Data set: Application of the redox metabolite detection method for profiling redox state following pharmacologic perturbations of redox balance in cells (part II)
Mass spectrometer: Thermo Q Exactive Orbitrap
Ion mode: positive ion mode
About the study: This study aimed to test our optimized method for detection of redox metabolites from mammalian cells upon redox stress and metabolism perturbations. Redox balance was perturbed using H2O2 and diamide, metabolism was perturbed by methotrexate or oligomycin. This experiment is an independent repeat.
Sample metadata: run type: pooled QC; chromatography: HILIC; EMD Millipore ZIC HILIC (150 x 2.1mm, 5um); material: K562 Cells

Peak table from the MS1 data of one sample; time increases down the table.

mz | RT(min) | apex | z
183.149 | 6.58 | 3.3e4 | -
322.294 | 6.58 | 3.2e4 | -
612.180 | 6.58 | 3.0e4 | -
157.061 | 6.62 | 1.2e5 | -
202.921 | 6.62 | 7.7e4 | -
191.102 | 6.62 | 6.8e4 | -
212.084 | 6.62 | 5.2e4 | -
196.126 | 6.62 | 3.3e4 | -
143.039 | 6.62 | 2.7e4 | -
168.946 | 6.65 | 8.3e4 | -
243.060 | 6.65 | 5.7e4 | -
205.104 | 6.65 | 5.0e4 | -
275.090 | 6.65 | 4.4e4 | -
261.144 | 6.65 | 4.0e4 | -
354.284 | 6.65 | 2.9e4 | -
168.977 | 6.65 | 2.9e4 | -
148.097 | 6.69 | 1.3e5 | -
144.927 | 6.69 | 1.3e5 | -
212.032 | 6.69 | 9.7e4 | -
152.056 | 6.69 | 7.7e4 | -
256.058 | 6.69 | 5.1e4 | -
268.893 | 6.69 | 4.0e4 | -
124.040 | 6.69 | 3.7e4 | -
180.102 | 6.69 | 3.3e4 | -
183.138 | 6.69 | 3.1e4 | -
224.164 | 6.69 | 2.8e4 | -
250.891 | 6.69 | 2.8e4 | -
234.917 | 6.73 | 1.5e5 | -
186.944 | 6.73 | 1.3e5 | -
171.100 | 6.73 | 6.8e4 | -
162.929 | 6.73 | 6.6e4 | -
203.139 | 6.73 | 5.6e4 | -
169.122 | 6.73 | 5.6e4 | -
283.174 | 6.73 | 4.4e4 | -
274.056 | 6.73 | 4.3e4 | -
229.199 | 6.73 | 3.9e4 | -
125.096 | 6.73 | 3.8e4 | -
158.081 | 6.73 | 3.5e4 | -
178.035 | 6.73 | 3.1e4 | -
182.048 | 6.76 | 9.2e4 | -
187.107 | 6.76 | 7.6e4 | -
465.376 | 6.76 | 4.0e4 | -
262.143 | 6.76 | 3.8e4 | -
183.101 | 6.76 | 3.5e4 | -
292.907 | 6.76 | 3.5e4 | -
109.101 | 6.76 | 3.2e4 | -
371.315 | 6.76 | 3.1e4 | -
206.066 | 6.76 | 3.0e4 | -
191.128 | 6.76 | 3.0e4 | -
213.185 | 6.76 | 3.0e4 | -
277.179 | 6.76 | 2.6e4 | -
186.912 | 6.76 | 2.6e4 | -
294.227 | 6.80 | 3.2e4 | -
191.111 | 6.80 | 3.0e4 | -
170.165 | 6.84 | 4.2e4 | -
130.086 | 6.87 | 8.3e4 | -
194.048 | 6.87 | 7.6e4 | -
308.006 | 6.87 | 5.0e4 | -
237.052 | 6.87 | 4.0e4 | -
155.118 | 6.87 | 3.7e4 | -
238.086 | 6.87 | 3.7e4 | -
373.137 | 6.87 | 3.5e4 | -
400.305 | 6.87 | 3.3e4 | -
106.086 | 6.87 | 3.1e4 | -
256.263 | 6.87 | 2.9e4 | -
146.159 | 6.87 | 2.9e4 | -
332.279 | 6.87 | 2.7e4 | -
202.042 | 6.91 | 1.3e5 | -
162.050 | 6.91 | 1.3e5 | -
124.100 | 6.91 | 1.3e5 | -
220.040 | 6.91 | 8.7e4 | -
222.108 | 6.91 | 8.5e4 | -
221.074 | 6.91 | 8.1e4 | -
90.091 | 6.91 | 6.2e4 | -
268.014 | 6.91 | 5.6e4 | -
212.084 | 6.91 | 5.5e4 | -
286.012 | 6.91 | 5.1e4 | -
226.159 | 6.91 | 4.6e4 | -
257.074 | 6.91 | 4.6e4 | -
449.366 | 6.91 | 4.5e4 | -
124.041 | 6.91 | 4.3e4 | -
301.989 | 6.91 | 3.4e4 | -
200.183 | 6.95 | 5.3e4 | -
89.060 | 6.95 | 4.5e4 | -
244.094 | 6.95 | 3.8e4 | -
376.059 | 6.95 | 3.3e4 | -
174.992 | 6.95 | 3.3e4 | -
478.388 | 6.95 | 3.2e4 | -
146.081 | 6.95 | 2.7e4 | -
174.997 | 6.98 | 7.5e4 | -
257.153 | 6.98 | 6.2e4 | -
212.212 | 6.98 | 4.7e4 | -
207.174 | 6.98 | 3.5e4 | -
168.977 | 6.98 | 2.9e4 | -
410.185 | 6.98 | 2.7e4 | -
139.075 | 6.98 | 2.6e4 | -
212.105 | 7.02 | 6.8e4 | -
127.050 | 7.02 | 5.8e4 | -
153.091 | 7.02 | 4.3e4 | -
242.284 | 7.02 | 3.3e4 | -
216.159 | 7.02 | 2.8e4 | -
203.183 | 7.05 | 9.8e4 | -
384.402 | 7.05 | 5.4e4 | -
120.065 | 7.05 | 5.4e4 | -
196.979 | 7.05 | 4.9e4 | -
120.972 | 7.05 | 4.7e4 | -
275.090 | 7.05 | 3.3e4 | -
91.054 | 7.05 | 3.0e4 | -
223.063 | 7.05 | 2.8e4 | -
156.102 | 7.09 | 1.5e5 | -
230.175 | 7.09 | 5.1e4 | -
141.051 | 7.09 | 4.9e4 | -
365.206 | 7.09 | 4.8e4 | -
324.216 | 7.09 | 4.7e4 | -
274.056 | 7.09 | 4.5e4 | -
183.101 | 7.09 | 3.7e4 | -
159.168 | 7.09 | 3.3e4 | -
229.198 | 7.09 | 3.2e4 | -
233.174 | 7.09 | 3.1e4 | -
186.185 | 7.09 | 2.7e4 | -
372.100 | 7.09 | 2.6e4 | -
299.118 | 7.13 | 6.8e4 | -
164.930 | 7.13 | 6.0e4 | -
100.076 | 7.13 | 4.4e4 | -
217.118 | 7.13 | 4.2e4 | -
277.179 | 7.13 | 4.1e4 | -
213.159 | 7.13 | 3.7e4 | -
203.139 | 7.16 | 1.5e5 | -
261.242 | 7.16 | 5.4e4 | -
177.091 | 7.16 | 4.4e4 | -
663.452 | 7.16 | 4.1e4 | -
124.041 | 7.16 | 4.1e4 | -
357.282 | 7.16 | 3.9e4 | -
146.159 | 7.16 | 3.5e4 | -
218.024 | 7.20 | 1.1e5 | -
172.152 | 7.20 | 9.4e4 | -
265.998 | 7.20 | 9.3e4 | -
162.998 | 7.20 | 8.8e4 | -
283.996 | 7.20 | 7.4e4 | -
142.948 | 7.20 | 6.7e4 | -
409.268 | 7.20 | 6.6e4 | -
245.149 | 7.20 | 5.5e4 | -
354.284 | 7.20 | 4.9e4 | -
128.107 | 7.20 | 4.8e4 | -
128.070 | 7.20 | 4.8e4 | -
153.127 | 7.20 | 4.5e4 | -
372.027 | 7.20 | 4.4e4 | -
758.219 | 7.20 | 4.1e4 | -
220.093 | 7.24 | 1.7e5 | -
582.272 | 7.24 | 1.4e5 | -
337.071 | 7.24 | 9.0e4 | -
315.077 | 7.24 | 8.6e4 | -
212.105 | 7.24 | 8.4e4 | -
125.036 | 7.24 | 7.2e4 | -
231.133 | 7.24 | 7.0e4 | -
611.183 | 7.24 | 6.5e4 | -
331.054 | 7.24 | 6.1e4 | -
434.334 | 7.24 | 5.9e4 | -
381.048 | 7.24 | 5.1e4 | -
101.060 | 7.24 | 5.1e4 | -
125.096 | 7.24 | 4.9e4 | -
393.103 | 7.24 | 4.6e4 | -
225.196 | 7.24 | 4.6e4 | -
157.097 | 7.24 | 4.1e4 | -
388.253 | 7.24 | 4.0e4 | -
198.185 | 7.24 | 3.3e4 | -
109.101 | 7.24 | 2.9e4 | -
445.164 | 7.27 | 1.2e5 | -
193.094 | 7.27 | 1.1e5 | -
219.059 | 7.27 | 1.0e5 | -
189.123 | 7.27 | 8.4e4 | -
354.201 | 7.27 | 8.0e4 | -
158.092 | 7.27 | 7.2e4 | -
235.036 | 7.27 | 7.2e4 | -
294.129 | 7.27 | 6.1e4 | -
181.122 | 7.27 | 5.7e4 | -
228.086 | 7.27 | 5.3e4 | -
447.346 | 7.27 | 5.2e4 | -
177.054 | 7.27 | 5.2e4 | -
160.097 | 7.27 | 5.2e4 | -
141.091 | 7.27 | 5.0e4 | -
242.157 | 7.27 | 4.7e4 | -
213.054 | 7.27 | 4.6e4 | -
186.149 | 7.27 | 4.2e4 | -
195.087 | 7.27 | 4.1e4 | -
297.242 | 7.27 | 4.1e4 | -
194.010 | 7.27 | 4.0e4 | -
350.976 | 7.31 | 1.1e5 | -
440.267 | 7.31 | 7.2e4 | -
575.129 | 7.31 | 5.9e4 | -
142.086 | 7.31 | 5.3e4 | -
684.200 | 7.31 | 5.0e4 | -
155.118 | 7.31 | 4.6e4 | -
191.110 | 7.31 | 4.4e4 | -
262.143 | 7.31 | 4.3e4 | -
449.365 | 7.31 | 4.3e4 | -
284.205 | 7.31 | 4.0e4 | -
312.227 | 7.31 | 3.6e4 | -
198.149 | 7.31 | 3.3e4 | -
325.143 | 7.35 | 8.7e4 | -
